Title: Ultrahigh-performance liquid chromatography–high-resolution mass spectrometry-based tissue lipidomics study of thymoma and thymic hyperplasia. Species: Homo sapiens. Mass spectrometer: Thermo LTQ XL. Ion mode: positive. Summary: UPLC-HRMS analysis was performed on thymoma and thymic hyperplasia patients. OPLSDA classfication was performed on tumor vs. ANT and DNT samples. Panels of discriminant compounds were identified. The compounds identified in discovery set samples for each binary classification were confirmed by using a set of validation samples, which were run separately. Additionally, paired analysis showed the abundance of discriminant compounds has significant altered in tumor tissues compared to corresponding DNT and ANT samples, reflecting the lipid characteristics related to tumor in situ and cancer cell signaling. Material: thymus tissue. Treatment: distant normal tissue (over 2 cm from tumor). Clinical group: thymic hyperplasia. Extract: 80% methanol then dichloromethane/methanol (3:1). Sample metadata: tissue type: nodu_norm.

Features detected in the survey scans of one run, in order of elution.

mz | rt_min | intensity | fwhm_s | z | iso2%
883.777 | 16.79 | 1.5e4 | 5 | - | -
1045.853 | 16.79 | 1.5e4 | 13 | - | -
857.762 | 16.79 | 1.1e4 | 4 | - | -
221.916 | 16.79 | 9.4e3 | 10 | - | -
524.656 | 16.79 | 8.0e3 | 12 | - | -
839.748 | 16.79 | 7.8e3 | 8 | - | -
212.447 | 16.79 | 7.8e3 | 7 | - | -
906.758 | 16.81 | 6.1e4 | 13 | 1 | -
103.205 | 16.81 | 4.3e4 | 13 | - | -
849.738 | 16.81 | 3.3e4 | 9 | - | -
218.950 | 16.81 | 2.3e4 | 10 | - | -
942.846 | 16.81 | 1.7e4 | 14 | - | -
875.915 | 16.81 | 1.6e4 | 11 | - | -
225.454 | 16.81 | 1.5e4 | 10 | - | -
874.538 | 16.81 | 1.4e4 | 7 | 2 | -
728.638 | 16.81 | 1.4e4 | 12 | - | -
875.085 | 16.81 | 1.3e4 | 4 | - | -
956.865 | 16.81 | 1.1e4 | 13 | - | -
241.549 | 16.81 | 1.1e4 | 11 | - | -
618.361 | 16.81 | 1.0e4 | 11 | - | -
822.788 | 16.81 | 9.7e3 | 7 | - | -
103.317 | 16.81 | 8.9e3 | 13 | - | -
901.844 | 16.82 | 7.2e4 | 8 | 1 | 63
283.742 | 16.82 | 5.8e4 | 13 | - | -
198.239 | 16.82 | 5.0e4 | 7 | - | -
875.736 | 16.82 | 2.8e4 | 6 | - | -
931.838 | 16.82 | 2.7e4 | 10 | - | -
225.203 | 16.82 | 2.7e4 | 10 | 2 | -
1139.926 | 16.82 | 2.5e4 | 10 | - | -
429.415 | 16.82 | 2.1e4 | 29 | - | -
1130.920 | 16.82 | 2.1e4 | 10 | - | -
944.827 | 16.82 | 1.8e4 | 12 | 1 | -
874.508 | 16.82 | 1.7e4 | 11 | 2 | -
874.547 | 16.82 | 1.6e4 | 6 | 2 | -
901.051 | 16.82 | 1.3e4 | 6 | - | -
198.159 | 16.82 | 1.1e4 | 8 | - | -
283.548 | 16.82 | 7.8e3 | 10 | - | -
853.726 | 16.84 | 5.8e4 | 14 | 1 | 16
900.750 | 16.84 | 5.5e4 | 9 | - | -
874.715 | 16.84 | 4.9e4 | 5 | 1 | -
848.747 | 16.84 | 4.7e4 | 12 | 1 | -
905.825 | 16.84 | 3.3e4 | 13 | - | -
875.881 | 16.84 | 2.8e4 | 11 | - | -
384.338 | 16.84 | 2.5e4 | 8 | - | -
852.782 | 16.84 | 2.3e4 | 8 | - | -
901.883 | 16.84 | 2.0e4 | 10 | - | -
900.927 | 16.84 | 1.9e4 | 7 | 1 | -
875.906 | 16.84 | 1.9e4 | 10 | - | -
1138.921 | 16.84 | 1.9e4 | 12 | - | -
800.416 | 16.84 | 1.8e4 | 4 | - | -
227.165 | 16.84 | 1.4e4 | 6 | - | -
167.013 | 16.84 | 1.1e4 | 22 | - | -
798.747 | 16.84 | 1.1e4 | 16 | - | -
875.556 | 16.84 | 9.3e3 | 7 | 3 | -
882.749 | 16.84 | 7.7e3 | 10 | - | -
792.951 | 16.84 | 7.5e3 | 8 | - | -
874.697 | 16.85 | 3.4e4 | 11 | - | -
1130.904 | 16.85 | 2.6e4 | 11 | 1 | -
900.701 | 16.85 | 2.0e4 | 7 | 1 | -
880.764 | 16.85 | 1.5e4 | 6 | - | -
601.490 | 16.85 | 1.4e4 | 5 | - | -
856.778 | 16.85 | 1.2e4 | 8 | - | -
1112.908 | 16.85 | 1.2e4 | 9 | - | -
383.335 | 16.85 | 1.1e4 | 49 | - | -
338.323 | 16.85 | 1.1e4 | 15 | - | -
830.712 | 16.85 | 8.7e3 | 5 | - | -
919.814 | 16.85 | 8.7e3 | 14 | - | -
1046.856 | 16.85 | 8.6e3 | 13 | - | -
1156.922 | 16.87 | 7.8e4 | 10 | 1 | 33
901.720 | 16.87 | 2.0e4 | 11 | - | -
966.171 | 16.87 | 1.6e4 | 8 | - | -
601.483 | 16.87 | 9.0e3 | 14 | - | -
137.045 | 16.87 | 7.9e3 | 12 | - | -
922.733 | 16.88 | 4.0e4 | 14 | - | -
102.981 | 16.90 | 1.7e4 | 8 | - | -
385.340 | 16.90 | 9.4e3 | 28 | - | -
315.490 | 16.90 | 8.6e3 | 4 | - | -
769.693 | 16.90 | 8.1e3 | 15 | - | -
952.832 | 16.91 | 7.7e4 | 9 | 1 | -
429.394 | 16.91 | 1.4e4 | 14 | - | -
978.850 | 16.91 | 1.0e4 | 5 | - | -
788.543 | 16.91 | 8.6e3 | 23 | - | -
914.815 | 16.93 | 4.3e4 | 9 | 1 | -
1174.933 | 16.93 | 2.6e4 | 9 | 1 | -
943.850 | 16.93 | 1.2e4 | 13 | - | -
1109.913 | 16.93 | 7.5e3 | 6 | - | -
980.863 | 16.94 | 7.9e3 | 8 | - | -
916.831 | 16.96 | 3.9e4 | 14 | 1 | 32
955.851 | 16.97 | 1.9e4 | 27 | - | -
1108.911 | 16.97 | 1.1e4 | 8 | - | -
867.743 | 16.97 | 7.4e3 | 9 | - | -
238.095 | 17.01 | 9.2e3 | 45 | - | -
877.004 | 17.04 | 7.4e3 | 8 | - | -
876.761 | 17.05 | 6.5e4 | 9 | 1 | 24
876.749 | 17.05 | 4.2e4 | 9 | 1 | -
877.851 | 17.05 | 3.6e4 | 10 | - | -
855.742 | 17.05 | 3.4e4 | 14 | - | -
876.868 | 17.05 | 3.1e4 | 9 | 1 | 19
198.235 | 17.05 | 2.9e4 | 14 | - | -
905.856 | 17.05 | 2.8e4 | 10 | - | -
902.759 | 17.05 | 2.4e4 | 7 | 1 | -
876.728 | 17.05 | 2.2e4 | 10 | 1 | -
876.890 | 17.05 | 1.9e4 | 12 | 1 | -
902.884 | 17.05 | 1.8e4 | 11 | 1 | 79
876.666 | 17.05 | 1.7e4 | 8 | - | -
338.334 | 17.05 | 1.7e4 | 5 | - | -
902.906 | 17.05 | 1.4e4 | 10 | 1 | -
384.331 | 17.05 | 1.4e4 | 4 | - | -
904.785 | 17.05 | 1.2e4 | 11 | - | -
902.686 | 17.05 | 1.2e4 | 6 | 1 | -
851.824 | 17.05 | 1.1e4 | 8 | - | -
219.454 | 17.05 | 1.1e4 | 10 | - | -
877.711 | 17.05 | 1.0e4 | 11 | - | -
902.962 | 17.05 | 1.0e4 | 5 | - | -
961.898 | 17.05 | 9.1e3 | 8 | - | -
877.018 | 17.05 | 8.3e3 | 6 | - | -
339.338 | 17.05 | 8.3e3 | 12 | - | -
100.650 | 17.07 | 3.1e4 | 9 | - | -
1159.941 | 17.07 | 1.6e4 | 8 | - | -
225.707 | 17.07 | 1.4e4 | 10 | - | -
946.842 | 17.07 | 9.8e3 | 11 | 1 | -
903.722 | 17.07 | 9.8e3 | 5 | - | -
103.541 | 17.07 | 9.4e3 | 11 | - | -
923.745 | 17.08 | 5.0e4 | 13 | 1 | -
219.204 | 17.08 | 2.0e4 | 10 | - | -
871.715 | 17.08 | 1.9e4 | 9 | 1 | -
944.862 | 17.08 | 1.4e4 | 8 | 1 | -
429.391 | 17.08 | 1.3e4 | 7 | - | -
577.484 | 17.08 | 1.2e4 | 5 | - | -
1047.868 | 17.08 | 1.1e4 | 11 | 1 | -
920.827 | 17.08 | 8.4e3 | 16 | - | -
720.554 | 17.08 | 7.8e3 | 26 | - | -
907.771 | 17.10 | 7.2e4 | 13 | 1 | 22
897.731 | 17.10 | 6.5e4 | 12 | 1 | 24
198.232 | 17.10 | 3.5e4 | 5 | - | -
903.792 | 17.10 | 3.1e4 | 7 | 1 | -
103.429 | 17.10 | 3.1e4 | 10 | - | -
956.863 | 17.10 | 2.7e4 | 13 | 1 | -
903.778 | 17.10 | 2.5e4 | 9 | - | -
877.751 | 17.10 | 2.5e4 | 7 | 1 | -
338.329 | 17.10 | 2.4e4 | 7 | - | -
200.103 | 17.10 | 2.4e4 | 8 | - | -
877.886 | 17.10 | 1.8e4 | 5 | - | -
756.667 | 17.10 | 1.8e4 | 16 | 1 | -
919.850 | 17.10 | 1.8e4 | 17 | - | -
903.764 | 17.10 | 1.6e4 | 9 | - | -
960.894 | 17.10 | 1.1e4 | 10 | - | -
603.498 | 17.10 | 1.1e4 | 8 | - | -
900.779 | 17.10 | 1.0e4 | 6 | - | -
384.324 | 17.10 | 1.0e4 | 14 | - | -
846.622 | 17.10 | 8.4e3 | 25 | - | -
338.319 | 17.10 | 8.3e3 | 10 | - | -
856.745 | 17.11 | 1.8e4 | 11 | - | -
930.824 | 17.11 | 1.6e4 | 11 | - | -
876.680 | 17.11 | 1.5e4 | 10 | - | -
858.791 | 17.11 | 1.3e4 | 9 | - | -
876.699 | 17.11 | 1.2e4 | 6 | 1 | -
832.775 | 17.11 | 1.2e4 | 9 | 1 | -
902.928 | 17.11 | 8.5e3 | 7 | - | -
902.862 | 17.13 | 3.7e4 | 12 | 1 | 40
200.105 | 17.13 | 1.9e4 | 17 | - | -
1158.938 | 17.13 | 1.9e4 | 7 | - | -
223.149 | 17.13 | 1.0e4 | 34 | - | -
903.882 | 17.13 | 9.0e3 | 9 | - | -
859.795 | 17.14 | 1.3e4 | 6 | - | -
121.120 | 17.19 | 1.2e4 | 6 | - | -
918.847 | 17.20 | 2.1e4 | 18 | - | -
829.706 | 17.20 | 1.4e4 | 10 | - | -
861.810 | 17.20 | 7.7e3 | 4 | - | -
838.786 | 17.22 | 5.5e4 | 10 | 1 | 16
916.831 | 17.22 | 2.7e4 | 12 | - | -
830.713 | 17.22 | 1.5e4 | 10 | 1 | 30
431.351 | 17.22 | 1.4e4 | 10 | 1 | -
834.790 | 17.22 | 9.3e3 | 17 | - | -
860.806 | 17.22 | 7.6e3 | 17 | - | -
893.836 | 17.23 | 1.2e4 | 16 | - | -
200.107 | 17.23 | 1.1e4 | 13 | - | -
857.737 | 17.25 | 9.3e3 | 6 | 1 | -
205.086 | 17.25 | 9.0e3 | 20 | - | -
384.324 | 17.27 | 1.0e4 | 11 | - | -
338.334 | 17.27 | 8.1e3 | 9 | - | -
198.231 | 17.28 | 1.6e4 | 8 | - | -
103.429 | 17.31 | 1.2e4 | 7 | - | -
903.847 | 17.31 | 1.0e4 | 6 | - | -
384.339 | 17.33 | 2.9e4 | 22 | 1 | -
958.879 | 17.33 | 2.4e4 | 10 | 1 | -
100.650 | 17.34 | 6.1e4 | 10 | - | -
909.787 | 17.34 | 3.2e4 | 10 | 1 | 18
852.802 | 17.36 | 7.8e4 | 10 | 1 | 14
925.761 | 17.36 | 2.0e4 | 10 | 1 | 23
906.868 | 17.36 | 1.1e4 | 9 | - | -
100.762 | 17.36 | 8.7e3 | 7 | - | -
883.771 | 17.38 | 2.1e4 | 9 | 1 | -
935.801 | 17.38 | 8.4e3 | 9 | - | -
429.374 | 17.41 | 6.6e4 | 24 | - | -
866.817 | 17.44 | 1.7e4 | 13 | 1 | -
893.835 | 17.44 | 1.6e4 | 12 | - | -
429.394 | 17.46 | 1.0e4 | 4 | - | -
338.335 | 17.46 | 8.1e3 | 14 | - | -
384.364 | 17.49 | 1.4e4 | 13 | - | -
429.390 | 17.49 | 1.2e4 | 12 | - | -
429.425 | 17.49 | 9.6e3 | 11 | - | -
892.832 | 17.50 | 2.1e4 | 14 | - | -
876.826 | 17.52 | 8.2e3 | 6 | - | -
116.143 | 17.57 | 7.5e4 | 43 | - | -
189.102 | 17.57 | 6.2e4 | 45 | - | -
385.337 | 17.57 | 8.4e3 | 12 | - | -
907.851 | 17.60 | 5.4e4 | 9 | - | -
958.878 | 17.60 | 2.5e4 | 11 | - | -
429.415 | 17.62 | 2.3e4 | 11 | 1 | -
880.833 | 17.63 | 4.3e4 | 9 | 1 | 17
200.098 | 17.65 | 7.4e3 | 11 | - | -
103.131 | 17.70 | 5.7e4 | 41 | - | -
894.848 | 17.70 | 1.2e4 | 13 | 1 | 32
384.326 | 17.70 | 9.9e3 | 9 | - | -
920.863 | 17.73 | 2.0e4 | 12 | 1 | -
946.878 | 17.73 | 1.2e4 | 15 | - | -
429.419 | 17.75 | 1.9e4 | 31 | 1 | -
384.335 | 17.77 | 3.3e4 | 13 | - | -
121.125 | 17.77 | 1.3e4 | 8 | - | -
384.337 | 17.80 | 3.0e4 | 16 | - | -
947.883 | 17.80 | 9.2e3 | 15 | - | -
908.863 | 17.83 | 2.6e4 | 12 | 1 | -
986.909 | 17.83 | 1.0e4 | 10 | - | -
934.879 | 17.85 | 3.5e4 | 11 | 1 | -
960.895 | 17.86 | 2.9e4 | 12 | 1 | -
